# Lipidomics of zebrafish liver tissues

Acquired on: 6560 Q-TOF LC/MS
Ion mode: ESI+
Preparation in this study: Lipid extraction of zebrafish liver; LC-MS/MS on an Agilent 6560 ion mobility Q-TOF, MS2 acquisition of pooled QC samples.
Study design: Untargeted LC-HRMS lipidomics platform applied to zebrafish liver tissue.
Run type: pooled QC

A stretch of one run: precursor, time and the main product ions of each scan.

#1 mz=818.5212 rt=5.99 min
[86.096, 20],
[162.957, 10],
[184.074, 276],
[313.273, 8],
[656.618, 6],
[759.436, 113],
[818.510, 999]

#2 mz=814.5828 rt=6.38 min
[93.067, 535],
[104.108, 275],
[146.985, 256],
[184.073, 570],
[185.077, 369],
[609.528, 177],
[631.513, 255],
[755.496, 999],
[756.558, 191],
[771.546, 439]

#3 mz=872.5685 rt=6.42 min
[86.096, 158],
[162.955, 138],
[506.350, 45],
[624.042, 127],
[689.485, 71],
[813.479, 999],
[814.489, 213]

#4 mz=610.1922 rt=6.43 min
[73.048, 305],
[74.047, 50],
[145.099, 52],
[147.066, 655],
[148.069, 47],
[221.085, 272],
[222.086, 81],
[267.000, 52],
[281.052, 469],
[282.048, 30],
[341.016, 78],
[355.070, 999],
[356.070, 122],
[400.982, 279],
[415.041, 61],
[416.023, 24],
[490.044, 55],
[577.131, 27]

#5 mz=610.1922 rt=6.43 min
[147.066, 23],
[207.033, 22],
[221.084, 280],
[281.052, 230],
[295.103, 99],
[355.069, 999],
[356.068, 74],
[400.984, 29],
[415.042, 62],
[610.186, 572]

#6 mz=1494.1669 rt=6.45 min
[184.074, 999],
[185.074, 54],
[198.091, 103],
[734.570, 427],
[748.585, 44],
[760.580, 206],
[774.599, 70]

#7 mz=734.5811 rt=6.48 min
[184.073, 999],
[185.076, 47]

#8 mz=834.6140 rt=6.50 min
[87.099, 21],
[184.074, 999]

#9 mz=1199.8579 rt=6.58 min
[537.395, 999],
[538.401, 69],
[685.435, 120],
[686.438, 24],
[1199.841, 189]

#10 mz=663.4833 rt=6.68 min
[384.138, 23],
[407.250, 33],
[439.201, 116],
[495.266, 703],
[496.267, 113],
[551.327, 999],
[552.332, 207],
[607.392, 788],
[608.393, 193]

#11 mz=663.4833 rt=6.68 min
[307.105, 14],
[351.227, 16],
[383.142, 25],
[439.209, 9],
[495.267, 116],
[551.327, 239],
[552.331, 61],
[607.391, 435],
[608.392, 77],
[663.482, 999]

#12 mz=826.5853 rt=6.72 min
[83.086, 12],
[86.097, 60],
[162.956, 96],
[184.073, 26],
[605.548, 13],
[643.507, 12],
[767.499, 448],
[768.501, 94],
[826.573, 999]

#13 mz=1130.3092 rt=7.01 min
[207.030, 68],
[223.065, 66],
[224.063, 110],
[267.000, 61],
[281.050, 227],
[282.050, 41],
[297.083, 92],
[341.017, 154],
[342.012, 30],
[355.069, 999],
[356.068, 47],
[371.101, 907],
[372.101, 143],
[373.080, 45],
[429.089, 472],
[430.094, 59],
[445.119, 607],
[446.122, 170],
[503.110, 104],
[519.144, 155],
[774.072, 53],
[1130.293, 56]

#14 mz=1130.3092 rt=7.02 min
[73.046, 65],
[267.004, 43],
[281.047, 115],
[297.083, 61],
[341.020, 31],
[355.070, 363],
[371.101, 999],
[372.098, 81],
[429.087, 379],
[445.120, 369],
[446.122, 121],
[503.105, 69],
[519.137, 62]

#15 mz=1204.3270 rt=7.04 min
[73.046, 172],
[184.073, 38],
[221.084, 50],
[224.068, 34],
[267.002, 96],
[281.050, 257],
[297.082, 39],
[298.078, 25],
[341.019, 180],
[355.069, 567],
[356.067, 108],
[371.102, 999],
[372.101, 37],
[415.038, 27],
[429.089, 372],
[430.092, 73],
[445.120, 530],
[446.118, 63],
[454.272, 30],
[489.059, 34],
[503.109, 105],
[519.134, 59]

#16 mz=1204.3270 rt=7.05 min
[223.061, 30],
[224.059, 40],
[267.000, 45],
[281.056, 57],
[282.047, 21],
[297.084, 36],
[314.337, 98],
[355.069, 418],
[371.101, 999],
[372.099, 60],
[415.038, 36],
[429.089, 152],
[430.087, 48],
[445.118, 282],
[446.121, 83],
[503.102, 90],
[519.134, 181],
[520.137, 70],
[855.573, 23],
[863.826, 21]

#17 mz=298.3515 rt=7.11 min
[71.085, 142],
[85.099, 999],
[148.000, 160]

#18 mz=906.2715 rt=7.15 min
[67.055, 76],
[73.047, 50],
[147.066, 88],
[167.142, 63],
[221.084, 430],
[253.976, 41],
[281.053, 239],
[282.050, 91],
[295.101, 191],
[341.017, 387],
[342.020, 103],
[355.071, 768],
[356.072, 160],
[369.123, 49],
[429.089, 999],
[430.089, 191],
[475.008, 43],
[503.106, 123],
[563.070, 44],
[577.515, 90],
[607.437, 40],
[889.664, 49]

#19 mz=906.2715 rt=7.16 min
[91.055, 50],
[221.084, 129],
[222.080, 30],
[281.050, 84],
[282.051, 20],
[295.104, 55],
[341.016, 46],
[346.150, 25],
[355.070, 302],
[369.125, 24],
[400.986, 56],
[429.089, 496],
[430.094, 61],
[503.103, 62],
[507.408, 22],
[577.118, 43],
[610.508, 38],
[824.665, 27],
[852.727, 28],
[871.744, 23],
[889.226, 60],
[906.260, 999]

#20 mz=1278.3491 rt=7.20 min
[221.085, 119],
[281.052, 167],
[282.048, 46],
[297.082, 32],
[341.017, 29],
[355.069, 606],
[356.070, 102],
[371.100, 999],
[372.099, 36],
[429.091, 425],
[444.110, 38],
[445.120, 626],
[446.141, 47],
[503.107, 115],
[504.105, 55],
[519.136, 85],
[593.154, 30]

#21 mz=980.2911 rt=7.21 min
[73.047, 87],
[147.064, 75],
[207.031, 211],
[221.084, 539],
[222.084, 72],
[267.000, 70],
[281.051, 996],
[282.051, 102],
[295.103, 174],
[296.102, 48],
[326.965, 38],
[341.018, 310],
[355.069, 824],
[356.070, 95],
[369.123, 107],
[415.035, 97],
[429.088, 999],
[430.088, 126],
[503.107, 478],
[504.106, 64],
[563.072, 30],
[651.490, 22]

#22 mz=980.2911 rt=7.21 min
[73.048, 20],
[147.065, 27],
[207.030, 8],
[221.085, 126],
[281.052, 205],
[282.051, 16],
[295.103, 40],
[341.020, 53],
[355.069, 171],
[356.073, 34],
[369.122, 31],
[370.121, 9],
[415.032, 18],
[416.034, 11],
[429.088, 274],
[430.088, 23],
[443.138, 20],
[445.116, 10],
[503.106, 168],
[504.107, 47],
[963.254, 13],
[980.278, 999]

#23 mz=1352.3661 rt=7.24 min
[221.085, 109],
[281.051, 333],
[282.048, 63],
[283.029, 21],
[341.020, 164],
[355.069, 801],
[356.070, 158],
[371.102, 999],
[415.038, 21],
[429.090, 277],
[430.086, 78],
[445.121, 617],
[446.121, 112],
[503.108, 182],
[519.134, 114],
[521.115, 22],
[577.129, 31],
[1188.548, 23]

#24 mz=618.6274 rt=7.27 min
[149.130, 50],
[264.269, 488],
[265.271, 193],
[310.919, 152],
[475.365, 131],
[600.610, 145],
[618.618, 999]

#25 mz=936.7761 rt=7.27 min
[95.084, 194],
[97.065, 149],
[113.058, 185],
[121.099, 175],
[129.071, 279],
[133.104, 158],
[185.131, 191],
[199.112, 193],
[279.226, 319],
[287.235, 193],
[575.504, 999],
[577.520, 148],
[591.497, 661],
[599.497, 186],
[601.518, 504],
[617.455, 211],
[621.482, 175],
[623.500, 225],
[637.480, 309],
[639.498, 637],
[663.497, 270],
[901.725, 287]

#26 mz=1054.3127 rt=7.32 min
[73.047, 8],
[147.066, 36],
[207.032, 21],
[221.085, 126],
[267.009, 9],
[281.052, 122],
[282.051, 16],
[295.104, 60],
[341.018, 31],
[342.019, 8],
[355.070, 363],
[356.070, 39],
[369.123, 18],
[371.103, 8],
[415.036, 13],
[429.089, 153],
[430.088, 16],
[503.108, 118],
[504.108, 21],
[577.126, 36],
[1037.274, 12],
[1054.299, 999]

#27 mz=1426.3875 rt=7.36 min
[73.048, 100],
[88.077, 57],
[281.051, 238],
[297.085, 40],
[326.990, 62],
[341.018, 188],
[355.069, 463],
[371.102, 999],
[372.102, 113],
[415.032, 149],
[429.087, 522],
[430.092, 107],
[445.120, 773],
[446.115, 41],
[503.108, 82],
[519.135, 68],
[520.137, 51],
[593.153, 49],
[596.138, 24]

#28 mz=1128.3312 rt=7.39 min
[73.046, 12],
[147.066, 16],
[207.031, 33],
[221.084, 142],
[281.051, 100],
[282.054, 14],
[295.102, 34],
[296.105, 13],
[341.018, 30],
[355.069, 280],
[356.069, 32],
[369.122, 19],
[429.089, 253],
[430.091, 49],
[443.138, 9],
[503.107, 66],
[504.105, 10],
[577.128, 19],
[651.147, 21],
[1111.291, 16],
[1112.293, 13],
[1128.316, 999]

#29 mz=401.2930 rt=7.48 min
[400.982, 34],
[401.289, 999],
[401.576, 105]

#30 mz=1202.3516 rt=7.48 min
[73.047, 75],
[147.066, 122],
[207.032, 135],
[221.085, 511],
[281.051, 758],
[282.052, 65],
[295.103, 280],
[341.016, 123],
[355.070, 912],
[356.069, 75],
[369.122, 118],
[415.036, 69],
[429.088, 999],
[430.089, 103],
[503.106, 540],
[504.107, 60],
[577.124, 47],
[1185.303, 40]

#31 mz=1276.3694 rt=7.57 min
[73.047, 98],
[147.067, 106],
[207.033, 116],
[221.085, 545],
[268.002, 22],
[281.052, 547],
[282.051, 95],
[295.103, 259],
[341.018, 220],
[355.069, 999],
[356.074, 110],
[369.122, 149],
[370.123, 51],
[415.038, 53],
[429.089, 950],
[430.088, 116],
[489.051, 22],
[503.108, 533],
[504.104, 94],
[577.125, 150],
[651.147, 33],
[651.966, 23]

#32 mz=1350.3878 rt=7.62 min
[73.047, 37],
[147.065, 146],
[207.031, 76],
[221.085, 492],
[266.995, 33],
[281.051, 422],
[295.105, 251],
[296.100, 21],
[341.020, 117],
[355.070, 938],
[356.072, 96],
[369.123, 194],
[415.038, 45],
[429.088, 999],
[430.090, 73],
[443.141, 20],
[475.002, 22],
[503.107, 325],
[504.109, 20],
[577.125, 51],
[725.160, 26]

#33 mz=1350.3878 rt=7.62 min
[73.047, 240],
[147.061, 52],
[207.032, 231],
[221.085, 599],
[281.051, 341],
[282.048, 107],
[295.102, 197],
[296.103, 56],
[341.015, 133],
[342.018, 39],
[355.069, 999],
[356.072, 132],
[369.124, 97],
[415.038, 73],
[429.088, 620],
[430.088, 108],
[444.140, 66],
[475.000, 36],
[503.104, 553],
[504.108, 84],
[577.128, 41],
[651.150, 74]

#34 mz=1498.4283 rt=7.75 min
[73.046, 51],
[147.065, 50],
[149.045, 36],
[207.032, 233],
[221.084, 548],
[222.087, 56],
[281.051, 639],
[295.103, 253],
[341.016, 126],
[355.070, 999],
[356.070, 36],
[369.122, 218],
[371.101, 59],
[415.036, 45],
[429.088, 898],
[429.295, 27],
[489.055, 47],
[503.105, 438],
[577.128, 112],
[651.143, 25]

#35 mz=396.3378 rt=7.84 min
[89.059, 323],
[133.085, 714],
[229.140, 150],
[239.148, 999],
[240.152, 28]

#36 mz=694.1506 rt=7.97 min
[87.041, 134],
[307.266, 79],
[506.048, 75],
[601.524, 31],
[694.142, 999]

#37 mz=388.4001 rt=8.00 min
[91.055, 999],
[133.087, 90],
[296.331, 887],
[297.331, 64]

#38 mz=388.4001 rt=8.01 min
[91.052, 478],
[177.112, 366],
[296.328, 999],
[297.337, 179]

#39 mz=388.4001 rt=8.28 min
[91.053, 83],
[296.332, 118],
[371.228, 18],
[372.240, 13],
[388.395, 999]

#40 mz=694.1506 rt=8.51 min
[173.155, 65],
[506.061, 49],
[598.731, 50],
[600.092, 184],
[694.140, 999]

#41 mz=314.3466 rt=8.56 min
[62.060, 451],
[85.102, 931],
[296.333, 999]

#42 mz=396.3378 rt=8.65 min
[89.060, 999],
[133.018, 117],
[133.086, 210],
[298.253, 99],
[302.290, 35]

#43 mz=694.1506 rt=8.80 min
[167.108, 426],
[407.295, 317],
[507.062, 376],
[600.093, 728],
[663.456, 999]

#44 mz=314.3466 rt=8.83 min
[296.136, 53],
[314.342, 999]

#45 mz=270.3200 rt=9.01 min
[71.086, 188],
[95.084, 126],
[121.103, 50],
[270.316, 999]

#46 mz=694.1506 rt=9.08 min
[351.043, 35],
[694.142, 999]

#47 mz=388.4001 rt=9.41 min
[91.055, 77],
[129.059, 28],
[217.103, 25],
[296.331, 124],
[388.394, 999]

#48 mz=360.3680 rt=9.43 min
[91.054, 805],
[136.111, 47],
[268.299, 999],
[360.364, 512]

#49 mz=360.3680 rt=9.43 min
[268.301, 117],
[360.364, 999]

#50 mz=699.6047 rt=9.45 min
[83.086, 360],
[89.006, 75],
[97.099, 96],
[100.120, 53],
[105.002, 218],
[185.079, 25],
[210.122, 62],
[357.279, 84],
[369.124, 46],
[375.292, 59],
[429.303, 316],
[430.316, 60],
[681.593, 67],
[699.596, 999]

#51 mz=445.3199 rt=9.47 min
[67.054, 999],
[139.079, 186]

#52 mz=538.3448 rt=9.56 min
[100.040, 351],
[133.066, 164],
[259.132, 424],
[281.173, 999],
[282.176, 293],
[283.263, 102]

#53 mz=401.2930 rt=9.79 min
[401.123, 26],
[401.288, 999]

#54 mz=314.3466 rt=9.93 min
[87.044, 800],
[296.333, 450],
[297.337, 999]

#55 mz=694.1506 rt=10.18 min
[153.092, 34],
[600.096, 175],
[694.141, 999]

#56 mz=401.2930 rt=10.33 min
[87.044, 106],
[133.066, 36],
[401.287, 999]

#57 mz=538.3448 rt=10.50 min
[173.097, 227],
[209.123, 156],
[276.009, 252],
[281.174, 999],
[281.290, 49],
[381.201, 318],
[439.252, 107]

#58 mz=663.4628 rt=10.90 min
[495.269, 134],
[551.337, 179],
[607.392, 426],
[663.455, 999]

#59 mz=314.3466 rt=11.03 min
[296.338, 17],
[314.342, 999]

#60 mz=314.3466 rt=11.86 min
[87.043, 999],
[132.102, 211],
[275.059, 282],
[296.330, 210]

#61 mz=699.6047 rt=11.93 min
[71.084, 192],
[73.027, 315],
[97.103, 324],
[105.001, 553],
[123.011, 120],
[125.129, 272],
[139.145, 127],
[182.116, 111],
[253.288, 180],
[357.284, 134],
[429.301, 999],
[683.611, 170]

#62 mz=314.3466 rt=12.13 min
[90.056, 969],
[105.072, 999],
[296.334, 214]

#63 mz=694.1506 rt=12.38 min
[89.057, 999],
[506.052, 361],
[600.099, 498],
[601.099, 316]
